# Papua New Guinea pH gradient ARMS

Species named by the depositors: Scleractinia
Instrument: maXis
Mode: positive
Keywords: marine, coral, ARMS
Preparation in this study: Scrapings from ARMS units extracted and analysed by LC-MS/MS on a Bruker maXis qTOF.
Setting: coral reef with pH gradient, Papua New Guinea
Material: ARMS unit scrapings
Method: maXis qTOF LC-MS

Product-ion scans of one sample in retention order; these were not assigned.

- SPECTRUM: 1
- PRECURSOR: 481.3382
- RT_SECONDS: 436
Mass | rel. int.
--- | ---
163.1073 | 10
175.1094 | 12
191.1046 | 57
217.1180 | 8
276.1449 | 8
313.2493 | 39
314.2534 | 30
329.2433 | 100
330.2493 | 40
341.2383 | 12
397.3065 | 24
398.3125 | 13
438.3111 | 9
440.2873 | 9
463.3545 | 26
479.2293 | 15
479.2868 | 10
479.3461 | 13

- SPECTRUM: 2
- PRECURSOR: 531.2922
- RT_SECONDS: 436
Mass | rel. int.
--- | ---
149.1308 | 3
189.1227 | 2
471.2788 | 2
495.3441 | 100
495.4496 | 2
496.3463 | 28
497.3488 | 4
529.3835 | 2

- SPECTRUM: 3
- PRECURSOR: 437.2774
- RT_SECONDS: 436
Mass | rel. int.
--- | ---
121.1011 | 67
123.1148 | 65
135.1157 | 69
149.1056 | 82
149.1284 | 67
167.0860 | 65
173.0761 | 100
173.0938 | 66
197.1485 | 69
213.0639 | 71
229.1930 | 70
234.1152 | 64
235.2188 | 89
239.1727 | 69
240.0877 | 82
265.0960 | 71
432.3054 | 66
435.2786 | 71

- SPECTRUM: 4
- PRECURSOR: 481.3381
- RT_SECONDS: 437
Mass | rel. int.
--- | ---
167.1064 | 11
175.1099 | 19
191.1036 | 54
203.0554 | 12
218.1982 | 11
312.2447 | 13
313.2478 | 73
313.2843 | 12
328.2320 | 13
329.2447 | 100
330.2473 | 19
341.2402 | 21
379.2896 | 16
397.3051 | 85
398.3115 | 52
463.3499 | 45
479.2275 | 86
479.3452 | 26

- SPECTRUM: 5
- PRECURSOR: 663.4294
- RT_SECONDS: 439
Mass | rel. int.
--- | ---
147.1164 | 97
150.1291 | 89
161.0936 | 76
165.0906 | 88
209.1257 | 99
230.1914 | 91
244.1754 | 80
262.9294 | 77
285.1430 | 92
298.1938 | 82
305.2179 | 96
333.2366 | 100
407.2156 | 84
462.3421 | 80
495.3522 | 84
583.2340 | 88
597.3819 | 99
601.4553 | 86

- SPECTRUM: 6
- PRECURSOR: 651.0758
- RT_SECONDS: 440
Mass | rel. int.
--- | ---
107.9634 | 8
128.0688 | 8
136.0635 | 10
181.1618 | 9
184.0742 | 8
200.1583 | 8
229.0214 | 7
270.1522 | 9
396.1039 | 9
399.6727 | 9
434.2823 | 10
435.2858 | 11
440.2785 | 8
580.1180 | 9
648.1163 | 8
648.9547 | 10
649.1148 | 100
649.4668 | 10

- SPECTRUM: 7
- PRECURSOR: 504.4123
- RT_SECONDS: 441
Mass | rel. int.
--- | ---
95.0876 | 35
107.0862 | 97
109.1004 | 54
119.0884 | 32
121.1000 | 72
123.1181 | 48
135.1160 | 100
145.1015 | 34
147.1156 | 30
159.1153 | 45
169.0987 | 33
185.1305 | 38
187.1489 | 34
192.1829 | 35
201.1615 | 45
215.1786 | 55
257.2267 | 35
339.2965 | 32

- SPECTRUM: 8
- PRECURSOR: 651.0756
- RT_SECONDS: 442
Mass | rel. int.
--- | ---
161.1385 | 17
184.0638 | 15
194.0509 | 18
198.1476 | 15
209.0454 | 16
269.1035 | 17
284.0824 | 18
303.1560 | 15
329.2541 | 15
359.2300 | 16
409.1663 | 15
435.2838 | 71
497.3480 | 18
509.3677 | 19
576.2722 | 18
591.2501 | 15
649.1148 | 100
649.4283 | 18

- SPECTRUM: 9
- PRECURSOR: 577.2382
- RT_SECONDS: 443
Mass | rel. int.
--- | ---
105.0713 | 7
134.1042 | 7
149.1380 | 7
168.0766 | 25
205.1571 | 9
441.2808 | 7
469.3820 | 7
479.3383 | 9
493.3318 | 8
495.3456 | 100
496.3495 | 37
497.3585 | 8
498.3538 | 7
535.2634 | 20
536.2688 | 9
539.3638 | 10
575.2781 | 9
575.4056 | 24

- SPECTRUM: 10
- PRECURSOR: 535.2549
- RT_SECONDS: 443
Mass | rel. int.
--- | ---
135.1150 | 5
159.1200 | 6
205.1556 | 9
259.1648 | 12
327.2289 | 23
328.2346 | 10
362.1358 | 4
387.2571 | 9
393.2666 | 4
401.2667 | 9
402.2668 | 6
459.3261 | 9
477.3332 | 100
478.3355 | 18
479.3497 | 14
495.3495 | 5
532.3854 | 12
533.4082 | 6

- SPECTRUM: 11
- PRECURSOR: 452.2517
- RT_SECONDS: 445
Mass | rel. int.
--- | ---
119.0847 | 39
121.0996 | 33
123.1180 | 41
137.0594 | 100
147.1186 | 38
149.1301 | 55
151.0727 | 50
163.0751 | 54
166.0865 | 43
177.0907 | 97
179.0671 | 35
189.0901 | 42
191.1041 | 33
203.1042 | 36
205.0836 | 33
205.1185 | 62
219.1011 | 55
231.0941 | 34

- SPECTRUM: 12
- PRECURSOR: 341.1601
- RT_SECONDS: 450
Mass | rel. int.
--- | ---
111.9828 | 100
117.0738 | 84
119.0836 | 61
121.0987 | 90
129.9951 | 64
131.0842 | 73
166.0269 | 77
167.0381 | 73
169.0983 | 58
179.0378 | 64
183.0331 | 62
193.0526 | 85
205.0520 | 88
211.0593 | 66
217.0765 | 64
224.0665 | 59
241.0767 | 60
247.1007 | 68

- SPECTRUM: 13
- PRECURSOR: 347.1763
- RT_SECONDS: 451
Mass | rel. int.
--- | ---
93.0592 | 57
119.0900 | 56
121.1031 | 100
130.0785 | 52
131.0837 | 55
136.0771 | 57
143.0880 | 50
147.0719 | 42
150.1237 | 61
153.0272 | 48
155.0848 | 63
179.1393 | 47
195.1246 | 58
215.1981 | 59
219.1427 | 58
304.2688 | 48
336.1974 | 47
341.1638 | 55

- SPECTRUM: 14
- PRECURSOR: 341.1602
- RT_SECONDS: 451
Mass | rel. int.
--- | ---
95.0169 | 51
111.9820 | 93
128.0708 | 53
139.1095 | 62
140.0476 | 54
145.1001 | 52
169.0594 | 54
171.0474 | 100
183.0337 | 58
193.0479 | 81
197.0503 | 71
202.1025 | 54
205.0554 | 76
205.0919 | 62
250.0910 | 53
293.1320 | 52
295.1458 | 75
339.1597 | 63

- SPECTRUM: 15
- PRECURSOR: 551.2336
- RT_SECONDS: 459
Mass | rel. int.
--- | ---
155.0827 | 22
155.1100 | 21
191.1067 | 19
246.1355 | 20
287.1698 | 22
302.2456 | 19
323.0682 | 20
337.1331 | 19
414.2458 | 23
419.3190 | 21
437.2478 | 24
464.2613 | 19
470.1978 | 20
481.3680 | 100
482.3616 | 26
502.3041 | 20
533.2684 | 52
534.2683 | 23

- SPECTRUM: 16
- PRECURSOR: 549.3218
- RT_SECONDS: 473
Mass | rel. int.
--- | ---
120.0910 | 4
137.0934 | 4
151.0785 | 5
249.1034 | 4
305.2568 | 4
325.1882 | 4
330.2356 | 4
349.2145 | 6
357.1324 | 6
451.2465 | 4
479.1682 | 4
480.3484 | 6
481.3632 | 100
482.3667 | 36
483.3727 | 8
533.2536 | 6
534.2521 | 7
546.4045 | 4

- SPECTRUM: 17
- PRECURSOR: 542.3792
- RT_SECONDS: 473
Mass | rel. int.
--- | ---
172.0768 | 18
217.1114 | 19
221.1296 | 20
230.1725 | 17
237.1112 | 17
314.0804 | 18
358.2332 | 17
379.2073 | 19
419.3148 | 19
479.3428 | 18
481.3621 | 100
482.3701 | 36
483.3450 | 17
483.3816 | 27
487.4010 | 18
525.3351 | 23
539.3630 | 79
540.3575 | 25

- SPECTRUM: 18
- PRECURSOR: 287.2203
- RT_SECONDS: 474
Mass | rel. int.
--- | ---
102.0493 | 17
103.0570 | 31
105.0702 | 100
106.0702 | 32
109.1090 | 30
117.0687 | 39
119.0840 | 63
120.0908 | 18
129.0678 | 36
131.0842 | 71
143.0813 | 31
145.1000 | 40
147.1141 | 25
157.1013 | 37
175.1103 | 18
183.1204 | 17
191.0836 | 21
201.1593 | 22

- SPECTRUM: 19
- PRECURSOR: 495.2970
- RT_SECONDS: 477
Mass | rel. int.
--- | ---
95.0920 | 65
163.1226 | 100
163.1541 | 75
177.0126 | 58
179.1052 | 61
189.0161 | 58
203.0803 | 58
207.1075 | 61
230.1282 | 76
259.1611 | 63
312.2069 | 67
327.2319 | 61
408.3090 | 65
409.3110 | 76
411.2845 | 82
479.3412 | 81
493.2787 | 69
493.3291 | 92

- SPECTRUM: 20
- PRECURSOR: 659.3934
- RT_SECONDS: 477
Mass | rel. int.
--- | ---
109.1012 | 100
110.1038 | 24
147.0810 | 37
151.0767 | 23
173.0990 | 33
173.1321 | 32
197.1326 | 38
203.1414 | 20
209.1402 | 21
221.1292 | 23
239.1441 | 20
249.1233 | 19
263.1764 | 24
281.1948 | 23
319.1904 | 29
337.1983 | 26
355.2441 | 24
393.2561 | 20

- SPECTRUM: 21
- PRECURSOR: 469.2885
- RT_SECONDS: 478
Mass | rel. int.
--- | ---
105.0714 | 96
122.0667 | 93
123.0847 | 76
181.1217 | 66
189.1063 | 100
205.1616 | 76
212.1527 | 69
245.0439 | 78
271.1311 | 76
279.1494 | 74
321.1965 | 66
341.1756 | 80
343.1917 | 96
374.3221 | 70
405.0500 | 68
431.2344 | 89
441.4485 | 73
466.4680 | 76

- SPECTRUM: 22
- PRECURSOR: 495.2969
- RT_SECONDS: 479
Mass | rel. int.
--- | ---
150.1363 | 83
226.9480 | 67
248.2005 | 65
263.1135 | 74
283.0868 | 70
285.0994 | 69
314.1414 | 66
319.1809 | 72
325.2125 | 69
327.2271 | 89
337.2134 | 85
355.2215 | 71
385.2590 | 63
394.2998 | 69
411.2890 | 64
479.3502 | 100
493.3699 | 73
493.4186 | 100

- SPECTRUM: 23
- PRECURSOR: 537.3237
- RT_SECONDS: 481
Mass | rel. int.
--- | ---
123.0753 | 5
131.0858 | 6
151.1078 | 4
157.1085 | 4
167.1548 | 5
194.9325 | 7
209.1306 | 5
222.1131 | 5
231.1341 | 7
250.1724 | 4
299.6825 | 5
327.1684 | 5
393.3029 | 5
477.3311 | 22
478.3378 | 10
534.2770 | 6
534.3101 | 6
535.3365 | 100

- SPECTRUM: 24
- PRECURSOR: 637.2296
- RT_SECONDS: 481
Mass | rel. int.
--- | ---
203.1474 | 7
313.2624 | 9
344.2210 | 8
349.2312 | 14
365.1061 | 11
515.3134 | 9
559.2344 | 49
560.2426 | 21
587.2266 | 16
588.2351 | 8
588.2426 | 10
589.2405 | 10
619.2509 | 100
620.2521 | 46
621.2554 | 8
635.2626 | 9
635.3281 | 8
635.4011 | 11

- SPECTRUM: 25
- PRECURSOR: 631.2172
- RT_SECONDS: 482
Mass | rel. int.
--- | ---
359.2169 | 29
511.2419 | 19
533.2587 | 25
537.2260 | 100
538.2297 | 75
549.3171 | 19
550.3536 | 18
555.2374 | 66
556.2422 | 50
569.2466 | 35
581.2247 | 30
582.2260 | 16
587.2640 | 23
599.2391 | 16
613.2447 | 46
613.2939 | 15
614.2448 | 18
629.4241 | 17

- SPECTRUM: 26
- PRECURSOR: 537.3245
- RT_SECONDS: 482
Mass | rel. int.
--- | ---
145.1025 | 12
163.1228 | 11
167.0890 | 15
187.1168 | 12
200.9478 | 12
229.1601 | 11
231.1107 | 11
256.1267 | 11
267.1516 | 11
289.1737 | 13
297.1419 | 12
298.1794 | 14
471.2848 | 13
477.3386 | 55
478.3394 | 14
479.3383 | 23
481.3678 | 18
535.3416 | 100

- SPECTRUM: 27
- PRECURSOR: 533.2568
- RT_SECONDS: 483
Mass | rel. int.
--- | ---
107.9697 | 61
151.0328 | 59
152.1183 | 63
193.0819 | 54
213.1021 | 54
241.0945 | 53
273.1244 | 56
284.2034 | 61
332.2149 | 52
350.1748 | 55
354.1823 | 52
359.6792 | 60
437.1570 | 59
477.3311 | 81
485.3031 | 100
514.4337 | 51
530.3078 | 64
530.3918 | 58

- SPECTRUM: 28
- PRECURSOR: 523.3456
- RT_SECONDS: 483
Mass | rel. int.
--- | ---
135.1208 | 22
142.9341 | 23
161.0707 | 22
213.1634 | 20
217.9318 | 20
227.0567 | 23
249.1899 | 24
311.2356 | 33
313.2551 | 24
339.1836 | 22
445.3526 | 22
461.3386 | 22
463.3538 | 100
464.3600 | 36
465.3665 | 56
481.3669 | 86
521.3531 | 32
521.4366 | 20

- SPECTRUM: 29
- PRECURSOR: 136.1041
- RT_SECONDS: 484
Mass | rel. int.
--- | ---
91.0578 | 19
94.0665 | 8
106.0662 | 23
107.0722 | 15
115.0513 | 12
120.0812 | 75
121.0896 | 100
122.0948 | 38
134.0964 | 14

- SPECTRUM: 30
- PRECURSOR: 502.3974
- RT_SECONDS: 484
Mass | rel. int.
--- | ---
97.0684 | 18
109.1311 | 19
121.1021 | 100
123.1176 | 19
129.9899 | 20
137.1021 | 21
149.0981 | 23
157.1022 | 19
167.1077 | 47
189.1607 | 19
201.1626 | 33
238.1774 | 18
269.0845 | 19
302.6931 | 20
322.2613 | 18
463.3171 | 23
464.3156 | 36
481.3339 | 37

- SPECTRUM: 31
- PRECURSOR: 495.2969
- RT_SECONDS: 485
Mass | rel. int.
--- | ---
132.0541 | 65
191.1559 | 68
198.1192 | 79
217.1266 | 62
240.1306 | 78
242.1920 | 76
243.1748 | 64
244.8256 | 59
245.1963 | 60
261.0705 | 69
327.2126 | 60
343.2295 | 66
355.2281 | 86
361.2122 | 66
397.3084 | 82
411.2829 | 100
422.2715 | 65
478.4193 | 64

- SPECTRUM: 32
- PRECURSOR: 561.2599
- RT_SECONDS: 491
Mass | rel. int.
--- | ---
115.0400 | 16
133.0989 | 16
149.1372 | 18
163.1426 | 18
164.9166 | 16
233.1901 | 21
237.0902 | 18
259.1285 | 18
262.1423 | 16
355.1143 | 16
405.3557 | 26
423.3654 | 16
481.3654 | 78
482.3655 | 58
510.7777 | 19
527.3602 | 17
559.2783 | 17
559.4136 | 100

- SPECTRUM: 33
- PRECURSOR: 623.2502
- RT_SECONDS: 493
Mass | rel. int.
--- | ---
175.1243 | 9
351.2263 | 11
459.2187 | 10
460.2304 | 10
503.3129 | 11
515.2311 | 15
531.2360 | 40
532.2436 | 29
539.3412 | 8
549.2476 | 31
550.2584 | 8
559.2336 | 28
560.2418 | 29
564.3422 | 10
591.2573 | 100
592.2623 | 50
593.2755 | 31
621.3871 | 14

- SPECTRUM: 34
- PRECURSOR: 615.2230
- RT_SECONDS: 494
Mass | rel. int.
--- | ---
145.1048 | 8
174.1016 | 9
177.1293 | 7
228.0469 | 8
345.1984 | 9
345.2413 | 7
347.2186 | 7
473.3323 | 9
509.2242 | 7
533.3248 | 10
537.2920 | 7
537.3539 | 24
538.3525 | 11
539.2413 | 100
540.2465 | 58
541.2570 | 9
579.3668 | 8
612.8822 | 7

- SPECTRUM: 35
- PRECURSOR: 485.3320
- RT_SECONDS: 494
Mass | rel. int.
--- | ---
109.1017 | 18
224.0673 | 25
225.1440 | 17
255.0703 | 20
261.1837 | 16
264.2870 | 27
282.0935 | 17
313.2888 | 17
329.2459 | 20
330.2492 | 38
331.2535 | 29
347.7841 | 16
372.2001 | 17
393.1946 | 20
464.3648 | 16
482.3659 | 100
483.2602 | 19
483.3741 | 88

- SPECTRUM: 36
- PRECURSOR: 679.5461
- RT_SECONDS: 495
Mass | rel. int.
--- | ---
191.0986 | 4
200.9535 | 4
217.1066 | 4
269.1375 | 4
333.2815 | 4
334.2820 | 4
351.2886 | 100
352.2913 | 22
353.2932 | 11
373.2723 | 11
374.2762 | 5
401.1188 | 5
441.2232 | 5
493.3175 | 4
537.2227 | 4
542.3690 | 5
677.4277 | 5
677.4927 | 4

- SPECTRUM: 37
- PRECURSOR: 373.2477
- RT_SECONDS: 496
Mass | rel. int.
--- | ---
104.9916 | 85
107.9673 | 76
121.0659 | 100
129.0502 | 53
131.0873 | 97
177.0864 | 58
222.1463 | 56
273.2518 | 77
279.0459 | 76
285.1863 | 42
310.3079 | 31
313.2069 | 98
326.1154 | 69
355.2569 | 76
357.3155 | 37
360.0292 | 39
371.3549 | 68

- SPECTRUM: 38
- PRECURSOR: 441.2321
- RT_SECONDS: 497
Mass | rel. int.
--- | ---
95.0860 | 17
119.0858 | 10
135.0808 | 10
137.0960 | 10
147.1132 | 21
173.1335 | 12
191.1394 | 11
201.1334 | 12
201.1639 | 11
203.1792 | 10
254.0915 | 11
271.1733 | 14
284.2427 | 11
315.1400 | 10
373.2677 | 100
374.2739 | 40
393.3355 | 11
439.3435 | 14

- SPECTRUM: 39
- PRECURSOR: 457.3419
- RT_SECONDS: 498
Mass | rel. int.
--- | ---
107.0846 | 61
109.1009 | 73
121.0995 | 75
133.0999 | 82
135.1167 | 63
159.1165 | 70
161.1320 | 76
171.1142 | 55
175.1481 | 54
177.1258 | 63
187.1462 | 65
189.1632 | 70
205.1585 | 100
211.1448 | 62
213.1606 | 54
227.1767 | 67
245.1904 | 94
311.2318 | 87

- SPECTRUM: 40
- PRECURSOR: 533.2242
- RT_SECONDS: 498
Mass | rel. int.
--- | ---
104.1206 | 5
207.1325 | 5
223.1259 | 5
305.0954 | 5
311.2313 | 5
327.2408 | 5
395.2555 | 5
472.2570 | 6
489.2656 | 9
505.2552 | 6
506.2527 | 9
515.2434 | 100
516.1796 | 5
516.2433 | 31
517.2458 | 15
518.2383 | 6
531.2382 | 6
531.3972 | 9

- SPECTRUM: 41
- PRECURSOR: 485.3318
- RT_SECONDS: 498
Mass | rel. int.
--- | ---
121.1008 | 22
137.1284 | 28
178.0567 | 27
187.0369 | 25
203.0672 | 63
233.1320 | 27
265.0790 | 24
301.2064 | 25
321.2776 | 24
329.2446 | 22
330.2449 | 53
417.3531 | 33
435.2845 | 24
451.3113 | 21
470.4294 | 24
482.3689 | 47
483.3018 | 29
483.3755 | 100

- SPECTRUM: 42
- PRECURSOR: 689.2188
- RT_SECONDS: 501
Mass | rel. int.
--- | ---
107.9652 | 20
313.1928 | 21
331.1048 | 21
397.1377 | 19
409.7693 | 21
419.2056 | 23
555.1694 | 32
601.2376 | 48
602.2427 | 100
603.2726 | 41
612.4962 | 23
614.2174 | 21
623.2643 | 48
625.1799 | 20
631.4705 | 25
657.2344 | 69
658.2356 | 45
687.4857 | 25

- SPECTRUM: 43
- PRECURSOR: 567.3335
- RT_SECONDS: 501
Mass | rel. int.
--- | ---
107.0923 | 13
135.1201 | 11
155.1097 | 12
171.0814 | 13
176.9937 | 12
213.1275 | 12
226.9488 | 12
231.1366 | 17
300.2107 | 12
363.2233 | 12
421.2705 | 20
423.2673 | 17
431.1658 | 19
436.2323 | 11
491.3128 | 100
507.3389 | 56
508.3494 | 18
510.3505 | 13

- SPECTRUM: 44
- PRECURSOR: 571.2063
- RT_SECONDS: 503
Mass | rel. int.
--- | ---
144.0853 | 10
165.1290 | 8
171.0766 | 7
243.1413 | 7
253.2458 | 7
261.0582 | 8
262.9297 | 7
275.1969 | 7
282.1971 | 8
366.8708 | 7
377.2274 | 7
421.2722 | 7
423.2555 | 20
491.3137 | 100
492.3197 | 27
493.3112 | 12
512.2734 | 8
568.3796 | 9

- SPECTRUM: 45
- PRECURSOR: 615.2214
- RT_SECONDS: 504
Mass | rel. int.
--- | ---
111.0603 | 21
121.1035 | 20
205.2017 | 23
209.1346 | 22
307.1685 | 24
327.0804 | 24
336.2679 | 22
345.2067 | 34
346.2065 | 35
358.1595 | 22
417.2572 | 22
476.2596 | 21
479.3523 | 21
480.7215 | 24
539.2382 | 100
540.2435 | 35
544.3684 | 21
613.4222 | 25

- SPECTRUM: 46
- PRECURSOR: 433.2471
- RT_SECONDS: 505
Mass | rel. int.
--- | ---
107.0835 | 36
110.1100 | 33
131.0856 | 42
137.0624 | 44
147.1147 | 49
149.1326 | 100
158.9655 | 46
177.0866 | 49
217.1254 | 40
225.1633 | 43
231.1163 | 32
257.1879 | 49
263.1335 | 35
267.1608 | 38
285.1902 | 36
286.1521 | 33
345.2163 | 33
346.2228 | 33

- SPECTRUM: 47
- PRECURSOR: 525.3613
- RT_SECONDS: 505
Mass | rel. int.
--- | ---
163.0360 | 8
165.0523 | 9
183.0632 | 8
239.1911 | 9
311.2357 | 10
325.2227 | 8
377.2424 | 8
416.2693 | 8
447.3639 | 9
463.3545 | 70
464.3587 | 23
464.5442 | 8
465.3704 | 100
466.3721 | 47
508.4062 | 8
523.3479 | 14
523.4160 | 16
523.6093 | 11

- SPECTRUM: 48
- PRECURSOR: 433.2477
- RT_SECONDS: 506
Mass | rel. int.
--- | ---
107.0854 | 52
123.1158 | 40
133.1017 | 31
149.1336 | 100
163.0732 | 35
165.0910 | 32
175.1507 | 35
183.0676 | 43
189.0827 | 23
203.1231 | 24
219.1053 | 23
225.1662 | 27
229.1262 | 36
230.1315 | 29
239.1796 | 29
267.1729 | 34
285.1881 | 48
345.2035 | 33

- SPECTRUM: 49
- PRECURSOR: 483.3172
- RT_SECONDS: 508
Mass | rel. int.
--- | ---
125.1288 | 11
135.1158 | 11
159.1137 | 15
191.1063 | 12
249.1138 | 11
269.1033 | 12
283.2343 | 10
314.2509 | 11
327.2334 | 18
328.2319 | 17
329.2463 | 23
330.2622 | 29
331.1634 | 11
339.2216 | 10
357.2635 | 10
397.3101 | 11
480.3459 | 20
481.3612 | 100

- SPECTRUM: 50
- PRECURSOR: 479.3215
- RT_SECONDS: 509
Mass | rel. int.
--- | ---
97.1249 | 21
121.1077 | 20
155.1396 | 19
159.0734 | 20
168.9071 | 22
187.1191 | 22
258.1611 | 18
287.2000 | 19
311.1958 | 41
327.2270 | 88
329.2340 | 19
355.2617 | 52
384.1971 | 19
394.2601 | 19
397.2755 | 20
464.1410 | 20
477.3310 | 100
477.3858 | 22

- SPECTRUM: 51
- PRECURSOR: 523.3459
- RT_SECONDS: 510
Mass | rel. int.
--- | ---
97.0971 | 7
107.0865 | 10
135.1159 | 8
149.1335 | 9
191.1026 | 27
192.1058 | 10
205.1732 | 8
206.1665 | 8
232.9295 | 8
260.1780 | 8
271.0889 | 7
359.0642 | 9
388.2615 | 8
461.3656 | 8
463.3530 | 100
464.3567 | 29
465.3624 | 16
521.3021 | 8

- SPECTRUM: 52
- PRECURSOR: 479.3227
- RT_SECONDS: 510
Mass | rel. int.
--- | ---
175.1167 | 20
176.1269 | 21
191.1014 | 28
221.1130 | 23
224.0643 | 22
249.1044 | 22
258.1595 | 22
311.2343 | 21
327.2248 | 56
328.2349 | 34
329.2422 | 62
355.2620 | 39
365.2983 | 21
419.2762 | 23
461.3416 | 26
463.3490 | 21
477.2850 | 23
477.3347 | 100

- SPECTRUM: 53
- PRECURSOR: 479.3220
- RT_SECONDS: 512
Mass | rel. int.
--- | ---
124.0650 | 30
147.0412 | 30
158.9684 | 33
163.0746 | 27
186.1408 | 30
191.1023 | 43
258.1533 | 43
311.2458 | 32
325.1757 | 33
325.2130 | 37
327.2296 | 64
329.2328 | 31
330.2519 | 27
341.2553 | 37
393.2478 | 32
393.2753 | 28
421.3083 | 34
477.3318 | 100

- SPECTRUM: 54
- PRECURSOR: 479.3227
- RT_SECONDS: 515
Mass | rel. int.
--- | ---
166.0532 | 35
173.0915 | 32
177.0915 | 33
188.0891 | 34
207.1069 | 42
239.0829 | 35
325.2117 | 42
327.1150 | 32
327.2144 | 52
327.3058 | 32
328.2281 | 41
329.2372 | 33
354.2670 | 45
393.2754 | 39
409.2092 | 39
419.2990 | 40
477.2871 | 32
477.3342 | 100

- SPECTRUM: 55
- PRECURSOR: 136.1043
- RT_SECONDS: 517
Mass | rel. int.
--- | ---
95.0588 | 14
105.9400 | 12
106.0635 | 40
107.0684 | 17
108.8624 | 11
118.0651 | 8
120.0814 | 49
121.0888 | 100
121.1206 | 11
122.0925 | 28
130.1013 | 8
132.0837 | 12
134.0946 | 15
134.1225 | 5

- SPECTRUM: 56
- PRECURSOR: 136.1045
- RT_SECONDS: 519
Mass | rel. int.
--- | ---
91.0620 | 13
106.0649 | 39
107.0717 | 13
108.0790 | 13
117.0552 | 8
119.0749 | 12
120.0800 | 80
121.0893 | 100
122.0665 | 4
122.0894 | 17
122.9719 | 6
134.0917 | 23

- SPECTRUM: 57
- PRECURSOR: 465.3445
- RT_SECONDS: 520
Mass | rel. int.
--- | ---
98.9928 | 47
112.0730 | 47
158.9658 | 39
173.0965 | 34
175.1117 | 100
176.1102 | 32
177.0596 | 32
179.0673 | 38
221.1179 | 34
235.1570 | 35
238.1175 | 43
279.0819 | 32
313.2523 | 74
314.2539 | 63
381.3042 | 32
411.2323 | 42
463.2858 | 34
463.3225 | 36

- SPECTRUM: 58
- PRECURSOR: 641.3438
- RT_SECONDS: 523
Mass | rel. int.
--- | ---
123.1245 | 47
149.0970 | 43
227.1071 | 51
231.1801 | 42
279.1829 | 43
293.1509 | 51
311.1120 | 87
333.2020 | 48
339.1974 | 42
371.2311 | 50
373.0221 | 62
373.2308 | 100
374.2314 | 56
377.3033 | 60
428.2026 | 45
479.2172 | 45
517.3241 | 42
593.4151 | 53

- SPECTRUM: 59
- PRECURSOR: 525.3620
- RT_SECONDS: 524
Mass | rel. int.
--- | ---
123.1207 | 11
135.1176 | 11
179.0966 | 11
193.0894 | 11
230.1999 | 10
271.1402 | 12
351.2504 | 9
379.3471 | 10
460.3831 | 9
463.3478 | 16
465.3660 | 100
466.3732 | 20
467.3768 | 25
487.0280 | 11
489.3188 | 16
522.4066 | 9
523.3074 | 11
523.3748 | 13

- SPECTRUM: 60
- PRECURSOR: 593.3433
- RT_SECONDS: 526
Mass | rel. int.
--- | ---
134.1110 | 6
139.0719 | 7
153.1281 | 6
158.9677 | 6
284.9273 | 6
287.2298 | 8
320.8574 | 6
336.9301 | 7
367.0868 | 8
465.3755 | 12
475.1725 | 7
482.2963 | 6
525.3902 | 100
525.4548 | 13
525.6002 | 6
526.3948 | 32
528.3788 | 10
529.5222 | 6
